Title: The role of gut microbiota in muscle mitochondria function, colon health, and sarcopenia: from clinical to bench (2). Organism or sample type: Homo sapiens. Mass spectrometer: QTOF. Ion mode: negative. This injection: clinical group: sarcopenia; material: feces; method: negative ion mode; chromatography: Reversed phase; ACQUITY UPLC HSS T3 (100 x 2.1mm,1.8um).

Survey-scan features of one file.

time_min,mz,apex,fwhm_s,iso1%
6.16,222.830,3.0e2,2,-
6.17,565.282,4.4e2,5,-
6.17,127.113,4.4e2,5,-
6.18,443.210,5.1e2,4,-
6.18,331.248,4.6e2,5,-
6.19,441.241,5.0e2,11,-
6.19,414.231,3.9e2,3,-
6.19,471.242,3.8e2,6,-
6.19,243.160,3.7e2,11,-
6.19,507.293,3.3e2,8,-
6.20,405.263,1.1e3,4,26
6.20,371.243,3.6e2,12,-
6.21,487.198,5.0e2,7,-
6.21,193.815,4.4e2,78,-
6.21,419.205,3.7e2,4,-
6.21,263.036,3.1e2,3,-
6.21,357.158,7.8e2,2,-
6.21,411.237,6.4e2,14,-
6.21,259.182,5.7e2,2,-
6.21,514.261,3.1e2,2,-
6.22,290.055,1.2e3,3,-
6.22,285.124,1.1e3,3,-
6.22,591.316,1.0e3,29,42
6.22,451.269,9.5e2,3,-
6.22,214.070,8.9e2,3,-
6.22,187.051,6.0e2,2,-
6.22,281.174,4.4e2,2,-
6.22,385.221,3.9e2,5,-
6.22,241.144,3.8e2,23,-
6.22,257.170,3.4e2,3,-
6.22,332.124,3.3e2,3,-
6.22,319.165,3.0e2,3,-
6.22,186.120,2.6e2,4,-
6.23,204.030,1.2e3,4,-
6.24,159.045,9.1e2,4,-
6.24,176.837,6.7e2,61,-
6.24,593.331,4.3e2,36,-
6.24,289.178,2.3e2,2,-
6.25,249.015,1.0e3,5,-
6.25,300.159,4.4e2,3,-
